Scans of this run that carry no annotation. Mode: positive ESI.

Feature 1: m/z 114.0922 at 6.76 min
mz,intensity
94.002,7
114.091,100

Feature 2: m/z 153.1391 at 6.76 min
mz,intensity
95.974,17
109.966,20
130.964,19
131.977,12
135.100,10
136.103,18
146.979,12
150.015,11
153.136,100

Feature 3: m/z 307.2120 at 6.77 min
mz,intensity
121.016,12
137.008,17
138.006,9
171.014,21
205.105,10
223.119,16
224.121,15
289.204,15
305.244,23
307.216,100

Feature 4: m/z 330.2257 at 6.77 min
mz,intensity
121.014,17
137.010,18
171.011,22
223.115,17
224.118,16
239.115,46
289.896,23
307.212,100
308.210,27
309.213,30

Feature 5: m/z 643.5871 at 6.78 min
mz,intensity
137.009,29
179.006,16
327.985,16
389.276,17
391.228,22
391.303,18
506.155,18
621.494,16
641.419,17
643.585,100

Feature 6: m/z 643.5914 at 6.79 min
mz,intensity
171.014,86
179.056,63
189.073,78
254.168,78
329.006,65
373.293,81
379.866,68
391.302,100
453.290,57
560.984,61

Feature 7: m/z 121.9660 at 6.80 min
mz,intensity
78.997,17
79.016,18
95.085,9
104.007,12
113.962,21
113.977,15
118.903,6
121.967,100

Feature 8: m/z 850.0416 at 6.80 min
mz,intensity
184.073,100
185.078,13
240.965,6
675.991,12
808.006,35
809.000,10
846.681,10
847.681,21
847.754,5
850.041,12

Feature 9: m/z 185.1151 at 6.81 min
mz,intensity
79.021,12
127.976,9
128.950,9
129.971,7
143.962,10
145.105,9
145.952,7
163.115,25
163.938,9
185.114,100

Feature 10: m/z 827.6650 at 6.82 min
mz,intensity
152.984,3
184.073,100
185.075,8
295.964,3
323.298,4
333.955,3
811.673,3
824.691,4
825.667,6
827.665,24

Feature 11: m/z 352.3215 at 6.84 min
mz,intensity
109.103,17
125.100,19
138.135,17
184.074,28
319.289,21
331.303,35
335.288,97
336.293,50
348.286,19
352.317,100

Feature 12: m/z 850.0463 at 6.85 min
mz,intensity
184.072,100
185.080,15
186.081,8
239.236,7
708.032,8
808.001,55
808.993,11
846.686,19
847.683,21
850.037,19

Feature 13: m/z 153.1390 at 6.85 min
mz,intensity
113.928,12
135.105,13
153.139,100

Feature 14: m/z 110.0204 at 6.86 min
mz,intensity
87.006,41
89.008,27
90.004,30
96.008,20
98.009,20
99.014,100
110.023,64

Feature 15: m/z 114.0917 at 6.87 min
mz,intensity
113.071,19
113.969,5
114.091,100
114.134,6

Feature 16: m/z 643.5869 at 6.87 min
mz,intensity
124.039,12
137.009,15
153.003,35
162.134,11
229.006,14
453.300,13
457.786,11
598.373,12
621.487,19
643.587,100

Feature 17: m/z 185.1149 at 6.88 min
mz,intensity
114.968,10
121.071,10
143.958,18
145.105,8
145.930,9
163.116,25
168.100,5
179.980,7
181.948,7
185.114,100

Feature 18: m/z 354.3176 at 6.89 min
mz,intensity
109.029,17
124.997,17
313.309,18
331.301,100
332.219,19
333.213,17
335.289,52
336.294,28
352.318,27
354.320,65

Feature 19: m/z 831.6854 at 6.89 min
mz,intensity
184.074,100
185.070,7
283.986,3
295.054,3
355.903,3
747.169,3
827.651,4
827.692,5
828.679,8
829.685,14

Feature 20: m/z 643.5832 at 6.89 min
mz,intensity
121.018,19
125.127,16
137.007,14
169.040,14
382.918,13
391.310,33
439.778,14
608.089,14
626.610,14
643.588,100

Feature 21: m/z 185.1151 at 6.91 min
mz,intensity
117.980,9
128.952,14
143.958,14
144.956,9
145.108,10
161.970,18
163.114,20
168.099,10
181.950,16
185.115,100

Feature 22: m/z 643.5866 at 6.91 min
mz,intensity
121.013,21
122.014,18
137.010,21
153.006,36
389.097,14
391.308,48
393.300,17
521.462,15
537.388,13
643.587,100

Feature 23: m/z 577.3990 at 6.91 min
mz,intensity
224.985,100
239.006,39
240.967,21
292.862,22
323.089,23
325.070,41
356.259,24
407.006,25
409.172,29
509.293,63

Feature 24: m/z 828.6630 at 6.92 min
mz,intensity
184.074,100
185.084,6
484.276,2
542.440,3
708.012,2
753.028,2
825.638,3
825.675,4
825.965,3
828.669,4

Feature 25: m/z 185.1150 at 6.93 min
mz,intensity
117.978,11
128.951,11
140.989,8
143.964,18
144.964,8
145.932,9
153.975,7
163.115,21
163.966,7
185.115,100

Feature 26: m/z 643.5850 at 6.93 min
mz,intensity
121.013,18
123.014,13
171.012,15
195.032,11
385.065,12
391.302,28
446.036,12
544.283,12
625.583,12
643.587,100

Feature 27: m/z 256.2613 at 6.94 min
mz,intensity
89.066,16
95.079,15
106.965,17
116.107,12
164.947,16
168.949,17
195.926,19
219.031,16
219.211,14
256.264,100

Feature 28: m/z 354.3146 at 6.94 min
mz,intensity
101.063,28
115.056,22
184.071,22
189.104,19
211.038,24
239.245,22
264.269,25
313.285,20
319.196,22
331.297,100

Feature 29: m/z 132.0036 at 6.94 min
mz,intensity
90.979,17
103.948,18
106.025,29
109.017,37
111.016,23
115.054,25
121.968,100
122.070,5
132.007,29

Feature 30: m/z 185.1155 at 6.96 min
mz,intensity
99.063,12
99.968,13
114.969,11
118.968,13
140.999,13
145.124,14
160.929,13
163.111,16
179.956,15
185.114,100

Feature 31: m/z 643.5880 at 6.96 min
mz,intensity
101.097,14
137.006,14
187.066,13
194.039,12
311.772,15
391.304,54
522.564,12
528.227,17
537.404,13
643.586,100

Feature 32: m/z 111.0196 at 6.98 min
mz,intensity
77.998,43
78.997,56
83.997,52
87.005,50
96.011,54
98.005,47
99.015,52
100.011,100
109.019,44
111.019,49

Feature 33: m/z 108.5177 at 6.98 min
mz,intensity
87.079,12
89.504,17
96.011,16
98.512,100
99.017,18

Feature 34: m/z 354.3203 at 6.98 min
mz,intensity
95.088,22
147.081,24
226.907,21
274.048,31
313.296,34
331.304,29
332.242,29
335.916,27
336.360,25
354.319,100

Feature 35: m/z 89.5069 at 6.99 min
mz,intensity
87.005,100

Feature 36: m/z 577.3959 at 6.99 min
mz,intensity
109.101,31
184.075,28
224.988,52
240.988,27
241.977,26
259.178,28
323.103,36
410.163,34
509.285,40
577.398,100

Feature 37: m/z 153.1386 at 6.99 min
mz,intensity
95.085,5
107.961,4
109.961,5
112.958,13
113.963,10
135.105,13
135.938,11
148.973,24
153.139,100

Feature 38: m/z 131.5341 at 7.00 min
mz,intensity
88.014,11
89.035,14
90.903,20
99.002,16
100.938,15
103.954,14
111.025,12
113.962,16
121.965,100
125.958,15

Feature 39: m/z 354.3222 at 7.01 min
mz,intensity
114.083,20
173.157,14
262.234,14
313.295,39
313.821,14
331.307,47
332.299,33
341.044,21
349.333,16
354.321,100

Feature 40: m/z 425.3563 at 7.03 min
mz,intensity
75.043,12
104.108,13
111.120,13
113.052,12
167.054,12
184.075,100
240.103,11
264.264,13
311.256,11
402.109,11

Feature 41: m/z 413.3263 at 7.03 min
mz,intensity
111.121,14
166.063,18
184.074,100
224.170,17
230.010,13
264.272,37
292.221,14
294.149,13
321.313,23
413.322,77

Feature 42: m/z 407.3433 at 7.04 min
mz,intensity
107.084,12
125.000,12
166.069,11
184.072,100
195.121,42
247.009,13
264.261,32
362.799,11
369.164,12
391.345,33

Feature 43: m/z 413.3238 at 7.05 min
mz,intensity
95.084,14
104.110,13
135.064,17
184.079,60
186.076,15
278.165,20
282.106,22
331.212,22
376.330,17
413.321,100

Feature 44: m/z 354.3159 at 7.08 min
mz,intensity
97.065,28
303.272,19
311.908,26
313.287,34
314.298,19
315.947,21
320.298,20
331.301,61
347.095,19
354.314,100

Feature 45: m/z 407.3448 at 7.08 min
mz,intensity
107.065,15
109.104,13
128.104,12
184.074,100
185.077,17
195.121,16
264.268,50
357.791,12
370.369,12
398.350,15

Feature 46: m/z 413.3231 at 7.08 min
mz,intensity
104.106,12
184.073,100
185.075,29
278.265,12
304.905,14
351.299,12
391.108,17
391.155,11
393.248,14
413.322,27

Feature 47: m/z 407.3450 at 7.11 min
mz,intensity
123.112,11
124.998,10
184.073,100
185.075,16
185.111,9
250.126,16
264.227,12
264.272,79
391.220,13
407.342,11

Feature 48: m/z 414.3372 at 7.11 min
mz,intensity
170.972,13
184.072,100
185.088,12
219.224,12
264.269,19
266.109,12
278.296,11
325.254,20
329.184,12
366.335,12

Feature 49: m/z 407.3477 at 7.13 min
mz,intensity
111.114,14
184.072,100
192.984,12
264.266,44
288.272,16
307.247,17
352.738,13
369.427,16
399.100,11
400.842,16

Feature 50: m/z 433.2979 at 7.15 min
mz,intensity
164.989,21
178.999,67
180.986,22
184.076,72
229.001,62
238.928,20
264.285,26
296.771,28
408.290,22
433.299,100

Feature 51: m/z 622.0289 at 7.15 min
mz,intensity
184.071,11
247.905,8
287.950,7
402.483,6
415.978,6
475.987,6
540.011,6
557.673,5
619.424,5
622.030,100

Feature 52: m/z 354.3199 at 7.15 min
mz,intensity
101.042,18
161.096,22
184.076,32
261.233,22
313.849,18
314.294,19
331.304,69
332.115,20
332.305,39
354.318,100

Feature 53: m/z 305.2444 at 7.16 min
mz,intensity
107.065,22
171.902,22
192.178,23
204.937,20
235.871,14
258.975,26
262.067,19
262.950,14
298.877,15
305.248,100

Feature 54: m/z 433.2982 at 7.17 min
mz,intensity
164.981,24
184.077,29
194.990,21
196.999,24
198.991,39
214.005,22
229.005,23
267.097,24
411.854,21
433.298,100

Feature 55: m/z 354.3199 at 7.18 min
mz,intensity
113.078,26
131.088,24
184.077,24
224.871,16
313.293,56
331.307,52
332.305,26
336.294,13
336.325,13
354.322,100

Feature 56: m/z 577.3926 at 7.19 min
mz,intensity
224.987,40
239.000,41
255.997,35
309.081,79
325.076,64
339.094,46
409.173,100
410.181,46
411.165,41
577.401,82

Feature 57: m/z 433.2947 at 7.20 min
mz,intensity
135.929,25
179.002,24
179.998,21
181.980,20
184.073,100
195.071,29
210.994,44
249.074,21
424.796,27
433.301,92

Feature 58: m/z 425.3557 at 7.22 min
mz,intensity
165.164,22
184.074,100
190.984,19
211.138,20
225.109,19
264.270,20
356.163,19
366.285,21
379.218,22
389.301,22

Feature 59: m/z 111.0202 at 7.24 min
mz,intensity
87.001,100
88.001,6
97.002,5
98.006,78
100.009,44
109.019,32
111.020,51

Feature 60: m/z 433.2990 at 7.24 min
mz,intensity
125.002,27
179.000,25
180.987,39
184.073,100
197.014,30
228.999,56
264.273,29
267.024,25
423.258,39
433.298,96

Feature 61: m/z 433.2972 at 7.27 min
mz,intensity
178.998,18
184.075,95
196.974,12
235.982,15
290.938,12
295.035,16
327.276,13
380.303,14
413.325,12
433.297,100

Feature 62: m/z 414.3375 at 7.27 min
mz,intensity
79.024,19
179.045,19
184.073,100
185.076,15
232.012,14
264.266,30
281.284,18
298.214,14
361.232,17
382.192,14

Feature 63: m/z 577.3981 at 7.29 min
mz,intensity
184.076,34
224.987,53
239.007,34
240.987,52
254.999,38
309.087,37
325.088,36
339.104,37
509.294,35
577.394,100

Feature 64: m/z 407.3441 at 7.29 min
mz,intensity
184.074,100
185.109,20
224.165,19
234.109,12
264.266,59
265.270,16
278.282,13
388.251,16
398.336,25
399.343,23

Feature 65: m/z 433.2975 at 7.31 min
mz,intensity
178.999,33
184.075,80
194.994,38
223.046,25
229.001,33
263.092,26
264.273,23
397.098,28
431.241,36
433.300,100

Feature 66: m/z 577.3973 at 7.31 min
mz,intensity
224.988,100
238.966,29
239.004,55
240.986,34
242.977,30
254.999,37
270.993,33
509.294,66
510.302,35
577.394,53

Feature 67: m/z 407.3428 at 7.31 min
mz,intensity
137.010,4
149.966,4
184.073,100
185.073,11
195.126,4
264.267,41
265.272,9
283.171,5
385.273,6
398.837,4

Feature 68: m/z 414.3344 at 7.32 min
mz,intensity
109.110,16
184.076,100
221.087,13
229.183,14
264.262,20
265.271,13
266.255,15
278.293,15
328.087,15
405.352,17

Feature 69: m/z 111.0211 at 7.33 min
mz,intensity
88.001,28
92.004,61
97.006,63
99.945,13
100.078,17
101.012,78
111.022,100

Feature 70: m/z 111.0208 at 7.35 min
mz,intensity
77.999,36
87.111,11
100.013,57
109.020,70
111.018,100

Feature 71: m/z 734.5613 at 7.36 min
mz,intensity
114.093,11
184.074,100
185.075,18
282.285,11
330.980,6
345.176,6
591.533,8
666.381,7
732.599,12
734.571,28

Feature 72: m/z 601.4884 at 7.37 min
mz,intensity
165.984,22
179.002,22
197.009,26
225.096,17
229.005,20
497.323,21
522.218,17
554.161,16
599.416,18
601.485,100

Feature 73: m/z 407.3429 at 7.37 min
mz,intensity
91.059,10
184.072,100
264.266,22
293.249,11
332.296,10
349.294,13
356.291,11
368.382,10
370.340,9
375.225,12

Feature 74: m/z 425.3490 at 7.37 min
mz,intensity
101.099,18
112.126,16
125.163,17
166.071,16
184.074,100
185.074,18
241.179,27
242.253,25
278.243,18
380.344,16

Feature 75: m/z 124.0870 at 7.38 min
mz,intensity
115.964,18
124.086,100

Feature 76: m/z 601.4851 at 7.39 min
mz,intensity
115.965,19
169.071,21
179.001,32
194.994,27
224.046,16
229.001,19
397.720,16
419.902,17
559.351,20
601.486,100

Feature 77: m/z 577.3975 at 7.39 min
mz,intensity
184.074,26
224.989,73
225.990,29
238.967,29
255.000,22
256.979,27
509.296,64
510.294,37
511.290,23
577.392,100

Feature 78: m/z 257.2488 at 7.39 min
mz,intensity
91.053,14
131.109,8
149.044,12
167.055,15
179.080,13
198.973,12
238.179,12
239.215,15
241.114,11
257.250,100

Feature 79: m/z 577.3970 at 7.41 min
mz,intensity
222.981,34
224.992,68
239.004,57
240.982,68
254.962,36
325.075,34
509.294,70
510.297,50
511.278,34
577.401,100

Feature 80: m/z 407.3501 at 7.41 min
mz,intensity
95.085,9
108.962,12
178.107,13
179.007,11
184.072,100
184.120,17
264.268,37
265.276,17
297.064,9
354.375,10

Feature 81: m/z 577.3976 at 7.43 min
mz,intensity
224.988,91
238.963,35
239.008,48
325.071,59
339.093,40
358.103,35
393.168,40
409.177,35
509.281,45
577.396,100

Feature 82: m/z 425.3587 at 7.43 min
mz,intensity
81.070,14
133.051,25
184.036,13
184.078,100
241.171,15
262.248,12
264.267,12
278.239,16
304.817,16
392.431,15

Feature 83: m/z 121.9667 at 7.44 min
mz,intensity
103.954,3
121.967,100

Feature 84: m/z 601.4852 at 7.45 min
mz,intensity
165.984,17
212.004,20
213.007,14
240.237,14
263.098,15
310.239,18
552.261,15
570.502,17
589.474,17
601.487,100

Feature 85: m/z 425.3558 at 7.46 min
mz,intensity
95.105,12
107.084,11
127.146,11
184.073,100
216.872,11
241.174,12
264.275,11
280.261,15
365.202,12
404.317,11

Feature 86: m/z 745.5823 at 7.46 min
mz,intensity
184.073,100
224.989,44
231.990,27
239.005,59
309.081,28
409.157,28
429.195,40
606.548,31
678.483,39
745.578,57

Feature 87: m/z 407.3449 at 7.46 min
mz,intensity
97.100,16
184.072,100
223.201,15
264.268,85
265.273,12
304.140,17
306.194,12
335.772,14
355.290,13
378.261,15

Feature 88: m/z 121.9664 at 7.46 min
mz,intensity
82.948,3
103.955,36
117.976,7
121.967,100

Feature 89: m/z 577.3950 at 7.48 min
mz,intensity
224.986,36
236.987,36
239.003,55
254.999,35
325.074,46
409.174,95
509.291,50
509.321,62
510.295,45
577.399,100

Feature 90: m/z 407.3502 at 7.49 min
mz,intensity
184.073,100
185.078,26
201.959,11
203.179,12
263.258,14
264.266,60
266.286,17
393.766,13
398.843,13
405.345,13

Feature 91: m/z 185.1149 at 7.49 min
mz,intensity
97.968,4
114.958,6
127.979,6
141.027,4
143.962,9
145.928,5
161.977,7
163.116,17
175.990,5
185.116,100

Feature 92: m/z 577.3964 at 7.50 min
mz,intensity
254.998,46
309.086,70
327.077,34
340.097,34
393.169,33
411.180,36
425.191,52
509.299,56
510.295,47
577.400,100

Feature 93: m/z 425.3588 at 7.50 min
mz,intensity
88.039,9
184.073,100
185.076,12
234.010,9
241.176,18
303.868,11
417.354,9
423.289,8
423.669,12
425.354,8

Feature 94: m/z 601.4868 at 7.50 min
mz,intensity
164.984,21
179.001,14
196.974,20
213.007,23
215.003,14
229.003,49
230.033,17
249.074,13
255.287,14
601.486,100

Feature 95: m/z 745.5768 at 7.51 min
mz,intensity
184.073,76
224.990,100
239.007,80
240.979,70
255.999,64
257.974,55
325.082,63
677.486,35
678.487,40
745.580,74

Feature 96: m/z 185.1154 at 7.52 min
mz,intensity
99.968,5
116.971,16
117.977,9
127.976,9
132.967,8
161.976,10
166.158,2
167.137,7
179.978,13
185.113,100

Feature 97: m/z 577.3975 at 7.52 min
mz,intensity
224.997,42
239.004,71
240.983,66
255.000,40
327.089,28
493.265,24
509.291,39
510.308,26
535.394,21
577.398,100

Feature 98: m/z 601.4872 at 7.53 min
mz,intensity
166.996,22
178.966,25
179.001,37
195.005,34
228.993,25
249.095,25
450.298,23
454.304,27
593.532,22
601.491,100

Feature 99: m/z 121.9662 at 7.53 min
mz,intensity
103.954,8
111.972,9
121.968,100

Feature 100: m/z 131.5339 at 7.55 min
mz,intensity
103.951,11
104.006,10
111.024,91
115.953,11
121.968,100

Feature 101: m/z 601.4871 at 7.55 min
mz,intensity
164.989,11
179.002,10
213.000,10
214.994,10
229.001,25
229.997,16
250.081,10
392.674,11
493.379,13
601.481,100

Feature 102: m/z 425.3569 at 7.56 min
mz,intensity
97.100,32
111.113,15
128.136,15
142.966,19
167.052,38
184.073,100
238.970,18
325.267,21
339.050,15
423.819,16

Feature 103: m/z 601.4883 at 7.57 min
mz,intensity
164.988,14
179.000,30
213.006,21
224.036,11
229.002,15
265.228,12
268.092,12
372.120,10
504.039,15
601.486,100

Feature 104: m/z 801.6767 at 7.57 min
mz,intensity
179.004,7
184.073,100
185.077,6
213.007,9
263.096,6
267.274,8
781.634,7
799.553,14
799.654,9
801.672,20

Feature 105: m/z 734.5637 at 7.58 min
mz,intensity
184.074,100
185.073,8
292.226,6
326.271,6
340.281,6
387.251,5
591.546,6
731.611,9
732.600,13
734.567,41

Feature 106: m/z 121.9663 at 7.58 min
mz,intensity
103.952,29
103.984,14
121.967,100

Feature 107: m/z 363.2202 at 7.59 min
mz,intensity
193.015,48
194.995,22
209.044,16
211.025,27
227.023,54
228.034,16
239.233,16
253.982,29
264.098,22
363.217,100

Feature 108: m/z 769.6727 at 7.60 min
mz,intensity
164.991,12
179.006,21
180.003,15
196.987,22
215.971,13
247.018,13
264.090,14
280.694,12
735.713,12
769.671,100

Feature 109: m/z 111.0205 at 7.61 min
mz,intensity
88.003,31
111.020,100

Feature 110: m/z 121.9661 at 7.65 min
mz,intensity
103.954,10
121.966,100

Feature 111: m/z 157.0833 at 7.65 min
mz,intensity
102.094,10
157.084,100

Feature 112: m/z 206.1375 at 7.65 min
mz,intensity
99.003,12
131.069,13
187.055,19
188.080,19
206.137,100

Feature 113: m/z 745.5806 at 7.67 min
mz,intensity
184.072,100
224.988,67
238.967,22
239.003,20
240.005,16
254.998,25
256.960,17
309.081,19
677.476,20
745.586,74

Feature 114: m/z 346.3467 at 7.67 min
mz,intensity
212.956,5
220.211,4
239.115,5
266.922,6
269.137,5
284.993,4
301.847,4
303.245,4
325.092,4
346.344,100

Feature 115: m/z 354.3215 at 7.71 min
mz,intensity
77.005,14
101.030,11
113.075,12
155.130,11
315.292,14
331.304,67
332.311,12
338.342,22
352.303,15
354.318,100

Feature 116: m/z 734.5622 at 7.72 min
mz,intensity
184.074,100
185.078,9
185.139,6
282.276,8
316.978,8
326.267,9
336.330,5
731.599,11
732.608,8
734.570,49

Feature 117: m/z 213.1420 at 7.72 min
mz,intensity
127.036,15
146.097,14
170.079,11
195.138,17
197.115,11
198.109,9
213.142,100

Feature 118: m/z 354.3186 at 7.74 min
mz,intensity
109.100,15
131.087,13
175.140,12
214.165,11
294.298,14
319.291,14
331.298,26
332.310,18
334.933,13
354.321,100

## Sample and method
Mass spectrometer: maXis
Study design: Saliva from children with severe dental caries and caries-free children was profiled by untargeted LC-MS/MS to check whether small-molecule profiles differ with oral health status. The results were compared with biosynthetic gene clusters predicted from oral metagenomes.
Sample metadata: run type: blank; method: C18 reverse phase, ESI positive, maXis
Title: Children Saliva
